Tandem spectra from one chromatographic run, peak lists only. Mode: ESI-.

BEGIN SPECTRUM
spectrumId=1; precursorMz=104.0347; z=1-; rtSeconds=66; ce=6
103.9080 <5.15>,
104.0327 <100.00>,
104.1708 <3.10>,
104.4215 <4.54>
END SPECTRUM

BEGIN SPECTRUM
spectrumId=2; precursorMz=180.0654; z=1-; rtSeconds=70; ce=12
107.0444 <16.28>,
114.0575 <26.05>,
119.0521 <39.31>,
120.0354 <20.17>,
120.0581 <6.09>,
124.0062 <100.00>,
135.0562 <17.96>,
163.0430 <21.22>,
165.8963 <4.48>,
180.0679 <33.08>
END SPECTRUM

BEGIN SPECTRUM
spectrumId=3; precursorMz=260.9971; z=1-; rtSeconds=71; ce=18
101.0248 <22.22>,
116.0474 <67.63>,
128.9350 <17.97>,
141.9916 <31.13>,
145.0634 <43.92>,
145.9359 <20.15>,
146.0667 <34.91>,
159.0718 <26.93>,
173.9359 <17.99>,
173.9639 <100.00>,
175.9343 <31.08>,
180.0650 <32.84>,
203.0811 <52.69>,
218.0691 <28.00>
END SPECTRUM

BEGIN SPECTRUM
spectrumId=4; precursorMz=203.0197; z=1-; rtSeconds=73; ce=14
109.0421 <22.08>,
116.0512 <44.70>,
116.9957 <7.78>,
117.0558 <23.19>,
127.0478 <33.25>,
128.0346 <8.70>,
142.0666 <29.96>,
143.0697 <5.96>,
145.0169 <8.56>,
145.0431 <31.45>,
145.0613 <100.00>,
146.0477 <7.34>,
159.0900 <9.42>,
185.9838 <6.40>
END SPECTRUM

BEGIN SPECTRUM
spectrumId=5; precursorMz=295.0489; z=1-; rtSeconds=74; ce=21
102.9556 <3.87>,
106.9811 <6.04>,
107.0194 <2.37>,
115.0184 <2.32>,
116.0338 <3.93>,
116.0717 <3.45>,
118.9776 <2.53>,
132.9850 <4.79>,
235.0822 <2.33>,
237.0900 <100.00>,
238.0941 <12.40>,
239.0889 <3.67>,
274.9687 <3.96>,
274.9891 <2.57>
END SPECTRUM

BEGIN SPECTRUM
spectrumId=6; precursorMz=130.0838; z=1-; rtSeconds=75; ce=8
113.0194 <13.27>,
114.0178 <100.00>
END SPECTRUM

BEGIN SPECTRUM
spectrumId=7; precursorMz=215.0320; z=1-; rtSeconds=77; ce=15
115.9802 <44.24>,
125.8718 <47.61>,
125.9006 <25.61>,
127.8687 <100.00>,
148.9514 <28.34>,
172.0016 <34.72>,
178.8922 <53.32>
END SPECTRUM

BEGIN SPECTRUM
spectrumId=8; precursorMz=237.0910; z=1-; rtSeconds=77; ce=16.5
102.9561 <3.01>,
106.0413 <2.77>,
106.9802 <9.20>,
117.9849 <3.50>,
120.0129 <5.04>,
124.0051 <2.82>,
151.9224 <3.61>,
162.9940 <4.78>,
177.0334 <5.38>,
180.8861 <3.44>,
182.0445 <3.20>,
193.0398 <3.69>,
193.0685 <6.05>,
237.0884 <100.00>
END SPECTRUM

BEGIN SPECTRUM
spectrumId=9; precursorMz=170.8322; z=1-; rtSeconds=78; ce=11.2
104.0216 <35.53>,
104.9942 <13.74>,
112.0070 <37.58>,
112.0822 <37.21>,
115.0641 <9.15>,
116.0448 <27.50>,
117.0198 <49.90>,
131.0639 <80.66>,
131.0827 <100.00>,
134.8654 <70.92>,
136.8638 <77.17>,
136.9189 <15.62>,
154.9299 <23.89>
END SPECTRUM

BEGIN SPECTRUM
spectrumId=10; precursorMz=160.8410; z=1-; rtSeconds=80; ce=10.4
103.0445 <18.21>,
104.0327 <13.12>,
105.0186 <12.37>,
116.9920 <8.49>,
117.0711 <5.15>,
119.0474 <10.01>,
120.9359 <16.61>,
160.8412 <100.00>
END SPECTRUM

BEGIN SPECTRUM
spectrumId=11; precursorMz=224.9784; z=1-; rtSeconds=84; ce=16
123.0303 <2.42>,
124.0139 <37.40>,
167.0199 <100.00>,
168.0225 <13.70>
END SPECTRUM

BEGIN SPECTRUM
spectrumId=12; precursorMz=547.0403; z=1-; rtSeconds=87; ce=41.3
124.0133 <9.08>,
167.0203 <100.00>,
168.0224 <5.11>
END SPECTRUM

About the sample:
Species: Homo sapiens
Instrument: Agilent 6550 QTOF
This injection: clinical group: unexplained infertility; material: follicular fluid; method: HILIC negative mode; fertility status: UI; sample source: Follicular fluid
Data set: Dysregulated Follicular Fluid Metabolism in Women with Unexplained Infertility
